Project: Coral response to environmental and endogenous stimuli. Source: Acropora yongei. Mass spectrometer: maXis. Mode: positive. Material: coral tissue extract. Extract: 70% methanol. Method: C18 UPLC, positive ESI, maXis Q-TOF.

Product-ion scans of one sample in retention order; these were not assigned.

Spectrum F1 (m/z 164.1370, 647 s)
91.060 <5>
107.070 <10>
119.071 <6>
120.081 <13>
121.091 <11>
131.056 <3>
132.079 <9>
134.096 <46>
135.078 <5>
135.102 <100>
135.147 <2>
136.107 <10>
137.109 <4>
147.098 <3>
148.111 <6>
149.120 <22>

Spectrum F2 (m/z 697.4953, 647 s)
121.026 <51>
200.952 <33>
226.953 <65>
227.943 <39>
242.916 <37>
243.935 <30>
265.957 <37>
276.150 <40>
294.946 <44>
311.292 <63>
336.923 <39>
352.891 <86>
370.165 <33>
378.893 <47>
381.287 <35>
401.925 <47>
425.051 <45>
426.813 <38>
430.918 <43>
494.575 <54>
533.512 <44>
558.480 <100>
559.480 <49>
561.487 <38>
563.498 <47>
599.336 <39>
611.425 <36>
630.538 <39>
631.463 <34>
631.524 <37>
633.493 <61>
646.864 <31>
656.430 <63>
678.549 <37>
694.987 <42>
695.437 <49>

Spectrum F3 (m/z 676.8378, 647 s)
158.965 <22>
200.951 <38>
201.028 <14>
226.951 <41>
228.957 <13>
255.237 <19>
265.964 <34>
266.976 <14>
270.976 <14>
311.995 <18>
334.975 <12>
336.926 <100>
338.920 <14>
353.046 <17>
362.846 <14>
362.929 <34>
371.361 <13>
401.938 <32>
404.915 <46>
411.247 <15>
430.905 <16>
437.882 <16>
472.901 <39>
477.051 <17>
494.579 <17>
506.422 <16>
510.829 <18>
525.831 <13>
540.885 <13>
574.535 <14>
575.473 <15>
586.402 <13>
607.505 <16>
607.887 <13>
627.518 <15>
643.492 <14>

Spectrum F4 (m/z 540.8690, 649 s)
129.987 <24>
149.048 <16>
158.958 <14>
176.951 <15>
197.990 <10>
200.950 <100>
201.952 <12>
226.950 <64>
243.938 <11>
246.994 <13>
247.034 <6>
265.957 <20>
268.949 <16>
271.018 <13>
282.142 <12>
298.908 <5>
309.183 <20>
313.269 <18>
406.279 <10>
420.264 <9>
453.287 <19>
496.356 <11>
508.247 <16>
525.188 <7>
537.741 <7>
538.577 <14>

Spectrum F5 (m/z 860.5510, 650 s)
158.965 <12>
184.072 <13>
217.101 <10>
226.948 <31>
265.965 <18>
336.934 <10>
422.882 <12>
430.909 <11>
494.574 <10>
516.928 <9>
517.883 <11>
523.246 <9>
524.836 <12>
551.230 <11>
560.223 <10>
592.984 <13>
604.863 <9>
651.848 <10>
701.429 <11>
725.532 <13>
728.820 <10>
770.860 <10>
791.583 <17>
792.598 <100>
792.691 <15>
792.885 <9>
793.605 <49>
793.695 <9>
793.757 <13>
794.587 <16>
814.442 <10>
814.568 <10>
815.579 <16>
823.818 <9>
857.480 <9>
858.389 <10>

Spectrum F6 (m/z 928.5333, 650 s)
158.961 <53>
200.942 <19>
226.955 <39>
233.081 <17>
265.954 <16>
269.097 <17>
362.932 <25>
375.313 <16>
377.316 <17>
430.917 <26>
447.941 <22>
462.865 <15>
465.343 <16>
470.039 <17>
515.888 <18>
530.890 <14>
540.891 <19>
579.909 <19>
624.475 <18>
629.543 <17>
725.533 <22>
731.497 <17>
744.846 <15>
790.569 <18>
792.600 <100>
793.602 <77>
794.609 <32>
814.437 <18>
815.431 <17>
815.596 <15>
857.625 <16>
857.730 <15>
884.455 <15>
910.635 <17>
925.820 <15>
926.625 <23>

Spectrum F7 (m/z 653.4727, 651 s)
107.968 <15>
134.997 <13>
158.964 <12>
174.953 <17>
181.043 <20>
184.066 <14>
200.947 <29>
218.916 <15>
226.950 <100>
242.925 <19>
243.013 <18>
243.939 <22>
243.969 <14>
244.975 <18>
265.971 <16>
267.154 <15>
273.064 <13>
292.274 <12>
312.925 <18>
329.245 <12>
336.942 <17>
339.071 <17>
342.341 <12>
363.272 <12>
368.159 <13>
381.128 <13>
386.227 <12>
401.943 <13>
431.924 <15>
433.306 <12>
488.804 <12>
536.833 <15>
557.370 <14>
585.431 <13>
587.416 <13>
638.687 <13>

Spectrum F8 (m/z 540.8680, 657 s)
90.972 <12>
129.983 <12>
134.999 <14>
140.972 <11>
144.106 <13>
158.960 <11>
197.967 <13>
200.950 <100>
202.949 <16>
226.956 <13>
227.955 <12>
259.134 <16>
270.985 <10>
272.038 <9>
282.312 <6>
309.175 <11>
319.044 <13>
368.345 <9>
404.359 <8>
497.274 <17>
539.177 <7>
539.325 <10>
540.867 <18>

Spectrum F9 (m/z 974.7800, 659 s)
158.967 <14>
200.947 <13>
226.947 <100>
227.955 <16>
362.927 <35>
362.988 <17>
420.894 <16>
421.964 <13>
430.912 <82>
430.990 <14>
431.905 <25>
434.911 <12>
485.352 <12>
488.857 <13>
498.906 <31>
499.909 <19>
501.902 <12>
505.614 <13>
515.900 <13>
526.331 <12>
564.956 <16>
566.890 <77>
567.872 <17>
571.931 <12>
598.860 <12>
609.392 <14>
630.850 <13>
634.878 <21>
636.885 <18>
651.867 <15>
702.560 <14>
702.855 <16>
702.864 <18>
708.836 <16>
770.837 <21>
971.771 <13>

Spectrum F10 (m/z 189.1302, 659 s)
100.957 <17>
133.083 <18>
134.096 <100>
135.105 <24>
141.065 <18>
145.088 <12>
146.101 <19>
148.108 <18>
149.117 <48>
157.076 <16>
160.939 <5>
173.108 <30>
174.126 <36>
175.135 <12>

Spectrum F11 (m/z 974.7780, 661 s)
192.184 <11>
226.951 <100>
227.950 <12>
242.930 <12>
243.938 <12>
265.954 <12>
294.945 <14>
336.921 <12>
347.023 <13>
353.085 <13>
362.030 <10>
362.926 <78>
363.933 <12>
364.931 <15>
420.878 <10>
430.918 <47>
431.763 <14>
465.200 <11>
476.232 <12>
498.905 <52>
566.885 <54>
567.899 <13>
634.878 <39>
701.295 <10>
702.855 <47>
703.882 <23>
706.528 <11>
711.488 <13>
719.847 <11>
770.854 <12>
838.826 <11>
863.327 <11>
906.799 <11>
906.847 <11>
957.875 <11>
972.591 <11>

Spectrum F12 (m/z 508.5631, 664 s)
129.986 <78>
153.124 <66>
158.965 <60>
200.953 <51>
216.922 <59>
222.910 <67>
226.948 <26>
232.924 <52>
248.094 <100>
276.930 <62>
336.929 <53>
371.191 <41>
373.272 <41>
373.415 <22>
377.270 <40>
390.406 <44>
391.354 <44>
403.314 <78>
506.562 <56>

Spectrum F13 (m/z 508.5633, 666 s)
208.136 <71>
209.117 <64>
213.008 <71>
226.951 <77>
230.921 <58>
242.279 <74>
242.939 <41>
259.125 <84>
261.138 <58>
270.322 <61>
292.230 <100>
309.092 <38>
349.132 <61>
351.180 <71>
353.260 <59>
381.284 <45>
404.316 <88>
451.265 <83>
467.185 <59>
467.258 <49>
473.746 <48>
506.572 <42>

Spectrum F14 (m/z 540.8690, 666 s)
158.963 <31>
173.073 <12>
174.942 <11>
189.095 <11>
200.949 <100>
201.953 <17>
202.856 <5>
226.955 <67>
243.942 <10>
265.961 <9>
267.086 <15>
268.937 <16>
270.970 <16>
281.304 <15>
294.944 <14>
295.235 <13>
309.145 <8>
318.995 <15>
336.931 <52>
338.966 <16>
341.002 <9>
404.915 <29>
405.923 <13>
406.296 <14>
407.283 <12>
408.320 <17>
420.894 <10>
447.894 <11>
448.918 <10>
459.351 <11>
472.902 <15>
502.504 <12>
537.881 <15>
539.282 <11>
540.867 <11>

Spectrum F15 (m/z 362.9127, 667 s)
90.976 <63>
90.993 <15>
102.952 <20>
109.086 <21>
158.963 <100>
160.971 <15>
226.949 <24>
230.057 <15>
231.076 <13>
232.052 <12>
240.055 <20>
240.166 <18>
242.086 <16>
243.056 <9>
329.143 <12>
344.228 <9>
360.050 <9>
361.158 <10>
361.195 <13>

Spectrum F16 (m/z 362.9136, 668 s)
90.975 <20>
111.118 <17>
158.962 <100>
179.106 <13>
211.152 <20>
226.948 <21>
228.032 <16>
228.956 <22>
230.059 <15>
232.058 <39>
233.115 <16>
235.125 <14>
240.055 <38>
279.150 <17>
292.098 <15>
345.217 <11>
358.872 <13>
360.192 <10>
361.236 <16>

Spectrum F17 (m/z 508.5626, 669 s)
158.954 <100>
200.951 <81>
219.100 <72>
230.936 <83>
237.202 <47>
239.023 <62>
243.934 <72>
269.084 <100>
270.320 <75>
322.157 <72>
342.254 <42>
371.264 <75>
381.802 <57>
444.342 <87>
469.343 <40>
493.347 <79>
505.265 <75>
505.726 <66>
506.680 <30>

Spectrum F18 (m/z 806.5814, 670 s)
158.964 <43>
200.949 <19>
226.950 <61>
236.979 <25>
265.963 <20>
277.972 <21>
285.020 <22>
300.140 <21>
334.225 <23>
350.932 <25>
362.924 <65>
367.105 <18>
379.164 <20>
401.920 <39>
430.913 <100>
436.110 <20>
436.846 <22>
443.941 <26>
471.339 <19>
472.892 <19>
507.291 <21>
515.270 <23>
533.029 <19>
540.463 <27>
556.877 <25>
566.879 <45>
568.887 <22>
582.880 <18>
604.090 <24>
634.878 <26>
673.875 <19>
702.861 <29>
735.552 <19>
737.588 <21>
747.512 <19>
803.450 <20>

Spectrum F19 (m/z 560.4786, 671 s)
128.950 <73>
141.090 <74>
158.961 <100>
164.063 <53>
216.926 <67>
218.921 <76>
226.957 <61>
281.003 <73>
285.104 <73>
293.131 <50>
305.199 <48>
339.264 <38>
354.906 <88>
357.148 <79>
403.287 <70>
422.404 <39>
425.079 <85>
431.339 <70>
438.415 <88>
449.368 <55>
450.359 <58>
459.293 <61>
544.490 <27>
545.879 <26>
557.344 <74>
557.455 <38>
558.275 <45>
558.407 <88>

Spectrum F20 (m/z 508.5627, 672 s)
129.987 <84>
174.939 <72>
197.964 <74>
200.957 <91>
226.251 <91>
226.943 <60>
237.178 <63>
242.274 <72>
257.298 <56>
265.963 <79>
334.803 <75>
337.204 <77>
375.175 <88>
387.110 <79>
446.906 <89>
466.173 <37>
469.375 <68>
497.060 <51>
506.330 <100>
506.784 <89>

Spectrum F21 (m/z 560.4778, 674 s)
129.983 <68>
158.967 <79>
200.947 <47>
201.057 <39>
201.947 <45>
216.922 <53>
217.930 <49>
218.921 <71>
226.949 <100>
230.928 <73>
243.945 <65>
353.915 <40>
355.132 <55>
355.159 <24>
363.249 <76>
417.320 <76>
419.295 <64>
421.351 <52>
432.354 <75>
437.509 <39>
491.403 <52>
493.054 <64>
495.258 <55>
503.784 <56>
542.487 <55>
544.250 <27>
548.786 <59>
552.330 <69>
554.062 <43>
557.457 <76>
558.070 <43>
558.517 <65>

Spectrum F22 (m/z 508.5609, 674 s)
175.970 <68>
201.127 <74>
226.953 <51>
242.280 <51>
269.177 <43>
269.932 <86>
270.312 <100>
311.933 <66>
330.203 <40>
362.237 <39>
371.162 <37>
371.224 <67>
387.112 <30>
388.236 <45>
445.248 <53>
506.455 <34>
506.549 <47>
506.616 <62>
506.826 <28>

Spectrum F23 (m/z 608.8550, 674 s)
129.986 <33>
135.134 <13>
158.963 <14>
164.079 <14>
200.950 <100>
218.963 <12>
226.948 <52>
230.056 <16>
233.041 <11>
242.926 <22>
243.936 <16>
249.232 <11>
266.967 <17>
267.001 <11>
268.936 <14>
268.959 <12>
270.976 <20>
311.114 <17>
336.922 <12>
337.925 <15>
362.923 <15>
375.932 <11>
398.880 <11>
402.338 <14>
407.194 <11>
447.899 <13>
450.905 <13>
457.339 <12>
489.341 <11>
489.398 <13>
501.393 <16>
540.409 <12>
558.780 <10>
561.357 <14>
582.881 <10>
605.418 <11>

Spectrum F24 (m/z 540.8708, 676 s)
129.985 <13>
135.002 <17>
158.963 <31>
158.996 <20>
174.932 <11>
197.084 <14>
197.976 <15>
200.951 <100>
204.063 <13>
226.951 <25>
227.952 <15>
256.171 <18>
264.271 <28>
265.267 <20>
265.960 <10>
268.842 <12>
280.768 <7>
282.276 <13>
336.928 <16>
403.182 <15>
471.338 <13>
497.277 <6>
501.448 <12>
538.510 <11>

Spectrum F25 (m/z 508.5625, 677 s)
142.059 <30>
158.965 <19>
177.163 <43>
223.096 <52>
226.949 <100>
242.929 <48>
256.290 <58>
337.194 <64>
371.158 <57>
394.291 <66>
461.332 <47>
466.303 <43>
506.571 <51>

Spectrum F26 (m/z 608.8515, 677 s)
129.992 <15>
150.124 <14>
158.962 <21>
168.000 <12>
181.084 <19>
200.951 <64>
226.947 <41>
243.943 <24>
265.962 <34>
266.968 <11>
268.964 <16>
270.979 <20>
305.137 <17>
307.160 <16>
311.943 <17>
333.950 <16>
336.928 <100>
337.929 <15>
338.925 <12>
347.297 <10>
367.174 <19>
373.236 <13>
375.936 <10>
401.934 <14>
404.912 <52>
405.349 <10>
405.908 <15>
407.146 <12>
430.922 <15>
470.922 <11>
472.820 <15>
472.893 <24>
533.436 <11>
542.840 <14>
606.335 <14>
606.374 <11>

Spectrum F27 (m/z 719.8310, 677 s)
132.989 <14>
135.000 <17>
158.964 <29>
174.955 <13>
197.979 <12>
200.953 <21>
226.949 <100>
227.956 <23>
242.920 <19>
243.938 <31>
244.919 <12>
265.961 <26>
268.943 <17>
293.180 <13>
294.937 <11>
310.917 <29>
315.953 <12>
357.059 <12>
362.929 <14>
370.898 <13>
378.936 <18>
379.914 <15>
383.113 <18>
401.939 <12>
404.917 <13>
430.912 <19>
446.871 <21>
465.234 <15>
469.920 <23>
472.906 <28>
501.353 <14>
530.874 <13>
540.883 <12>
581.461 <12>
599.766 <14>
627.600 <12>

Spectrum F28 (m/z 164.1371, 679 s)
94.073 <7>
106.063 <14>
107.072 <7>
120.081 <22>
121.091 <7>
134.096 <63>
135.103 <100>
136.110 <7>
136.156 <5>
146.096 <8>
147.108 <6>
148.111 <31>
149.118 <18>
150.123 <5>
151.125 <6>
164.141 <18>

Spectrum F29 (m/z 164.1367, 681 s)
91.058 <6>
91.071 <5>
93.059 <5>
106.065 <5>
107.076 <6>
110.095 <5>
111.860 <3>
116.054 <6>
119.068 <5>
119.153 <5>
120.081 <18>
120.099 <7>
121.084 <18>
132.079 <6>
134.096 <70>
134.121 <6>
134.887 <3>
135.025 <2>
135.103 <100>
135.141 <8>
135.174 <6>
136.108 <10>
138.095 <4>
144.080 <5>
146.082 <6>
146.106 <5>
147.099 <3>
148.075 <5>
148.112 <31>
149.118 <19>
149.157 <4>
150.122 <7>

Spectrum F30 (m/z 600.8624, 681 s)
90.978 <12>
158.961 <40>
206.105 <15>
226.952 <100>
243.939 <13>
244.916 <9>
259.920 <11>
294.933 <14>
295.940 <13>
298.905 <10>
318.217 <15>
320.155 <13>
320.255 <10>
320.743 <10>
331.235 <12>
362.926 <32>
394.868 <14>
401.943 <11>
430.921 <39>
432.915 <11>
437.114 <13>
462.864 <15>
463.056 <11>
463.198 <16>
488.409 <19>
498.892 <23>
500.855 <10>
535.253 <16>
535.422 <11>
554.377 <16>
566.910 <16>
570.861 <10>
598.525 <15>
598.617 <12>
598.914 <13>
599.309 <12>

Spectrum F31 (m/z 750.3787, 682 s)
134.970 <9>
158.964 <19>
179.102 <10>
206.109 <9>
211.133 <9>
216.921 <11>
226.954 <23>
227.956 <9>
242.924 <8>
294.931 <8>
310.915 <8>
320.248 <8>
338.937 <9>
349.240 <8>
353.096 <8>
362.928 <8>
375.941 <8>
377.323 <8>
411.165 <9>
412.849 <14>
431.916 <9>
448.884 <8>
462.038 <10>
495.578 <10>
613.492 <10>
624.837 <8>
637.416 <8>
709.383 <100>
710.382 <51>
711.388 <48>
712.381 <22>
713.375 <10>
730.378 <9>
747.581 <8>
748.240 <11>
748.563 <10>

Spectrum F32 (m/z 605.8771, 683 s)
128.960 <15>
130.984 <11>
132.989 <17>
158.966 <20>
169.044 <16>
195.005 <12>
197.978 <26>
200.950 <100>
206.111 <14>
226.947 <20>
227.953 <10>
228.979 <10>
230.061 <16>
234.152 <11>
248.169 <12>
265.960 <65>
275.203 <15>
294.931 <10>
318.253 <19>
333.023 <10>
334.281 <10>
334.966 <11>
336.924 <11>
337.092 <13>
337.926 <12>
435.306 <14>
460.405 <11>
472.920 <10>
475.273 <12>
485.352 <10>
500.436 <12>
502.884 <11>
507.415 <13>
509.241 <10>
603.399 <10>
603.490 <10>

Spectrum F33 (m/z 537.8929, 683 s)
129.988 <100>
158.970 <15>
159.973 <20>
165.062 <18>
174.935 <14>
197.965 <16>
200.953 <79>
201.964 <12>
226.951 <51>
231.931 <16>
241.103 <13>
265.959 <26>
267.955 <11>
268.848 <14>
288.963 <14>
300.904 <11>
317.203 <5>
334.139 <12>
336.935 <12>
347.216 <17>
366.893 <12>
370.895 <12>
494.431 <16>
520.335 <13>
535.295 <12>
535.333 <14>
536.244 <5>
536.309 <10>
536.373 <12>

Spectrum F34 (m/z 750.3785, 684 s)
129.986 <13>
156.957 <9>
226.953 <27>
239.959 <9>
257.074 <10>
279.972 <9>
284.908 <9>
351.192 <10>
363.175 <13>
381.196 <11>
405.916 <10>
420.884 <11>
453.066 <9>
469.918 <10>
478.856 <9>
498.899 <9>
519.153 <10>
544.216 <9>
549.470 <9>
556.861 <13>
566.871 <9>
634.883 <10>
651.854 <11>
681.045 <10>
703.503 <10>
707.822 <9>
709.383 <100>
709.467 <15>
710.381 <70>
710.457 <12>
710.517 <10>
711.387 <81>
712.398 <46>
713.375 <13>
715.009 <10>
717.107 <9>

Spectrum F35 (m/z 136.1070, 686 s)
92.059 <11>
93.064 <4>
93.080 <5>
94.077 <4>
100.043 <3>
102.039 <3>
102.057 <4>
103.066 <4>
104.062 <4>
105.065 <4>
106.075 <25>
107.082 <8>
108.089 <3>
116.059 <4>
116.074 <3>
117.069 <3>
118.085 <4>
119.083 <5>
120.093 <35>
120.997 <4>
121.100 <100>
122.108 <5>
124.088 <6>
124.965 <3>
133.887 <3>
134.108 <15>

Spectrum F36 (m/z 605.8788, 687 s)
90.989 <18>
129.999 <17>
150.141 <13>
158.978 <36>
175.980 <16>
198.169 <15>
200.972 <100>
206.137 <17>
207.141 <19>
218.934 <13>
221.987 <18>
226.973 <55>
239.990 <13>
242.944 <14>
265.987 <60>
266.988 <15>
267.111 <11>
287.119 <13>
294.966 <14>
303.285 <13>
310.931 <17>
317.230 <12>
327.158 <14>
336.958 <41>
373.992 <12>
398.931 <13>
404.944 <13>
445.401 <14>
451.292 <16>
486.105 <17>
499.301 <12>
536.475 <17>
539.550 <23>
541.396 <17>
587.565 <14>
603.525 <13>

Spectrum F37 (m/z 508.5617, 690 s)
90.980 <53>
158.962 <100>
159.978 <40>
174.958 <43>
179.110 <41>
218.919 <55>
226.953 <38>
230.922 <44>
238.948 <38>
239.169 <50>
256.027 <41>
273.137 <32>
339.112 <50>
371.163 <51>
395.988 <24>
399.243 <62>
419.230 <39>
437.368 <18>
450.387 <25>
475.325 <17>
477.397 <16>
503.464 <26>
506.272 <20>
506.312 <17>

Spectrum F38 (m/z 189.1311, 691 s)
93.067 <20>
105.073 <15>
118.063 <18>
121.074 <12>
121.090 <19>
131.067 <19>
133.082 <15>
134.097 <100>
134.154 <5>
135.096 <30>
146.086 <22>
149.118 <64>
159.105 <10>
160.112 <22>
161.115 <17>
173.107 <22>
174.116 <18>
175.113 <7>

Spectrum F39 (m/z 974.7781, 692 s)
90.972 <11>
158.961 <20>
226.948 <55>
242.922 <9>
271.096 <11>
294.940 <16>
362.924 <34>
363.933 <9>
376.131 <10>
394.878 <10>
424.009 <11>
430.911 <100>
431.922 <14>
432.927 <10>
465.296 <11>
477.255 <14>
497.876 <13>
498.895 <38>
500.914 <12>
537.915 <10>
556.893 <11>
562.906 <9>
566.882 <41>
567.877 <12>
591.414 <14>
605.905 <9>
629.038 <12>
631.562 <10>
634.874 <29>
660.289 <10>
661.814 <10>
702.856 <20>
704.864 <11>
727.541 <10>
770.831 <11>
848.480 <13>

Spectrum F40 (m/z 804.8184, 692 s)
158.958 <12>
193.080 <14>
223.110 <10>
226.951 <100>
233.110 <13>
294.939 <18>
301.185 <11>
311.014 <13>
321.240 <10>
362.921 <33>
379.287 <15>
379.919 <13>
401.183 <14>
430.910 <59>
432.915 <17>
435.345 <15>
461.894 <11>
464.910 <17>
498.901 <14>
519.873 <12>
530.844 <13>
530.876 <13>
566.888 <21>
578.883 <15>
598.842 <11>
600.841 <15>
634.866 <17>
665.839 <11>
673.879 <11>
734.598 <12>
770.817 <27>
771.862 <12>
796.778 <11>
801.498 <16>
802.512 <12>
802.583 <12>
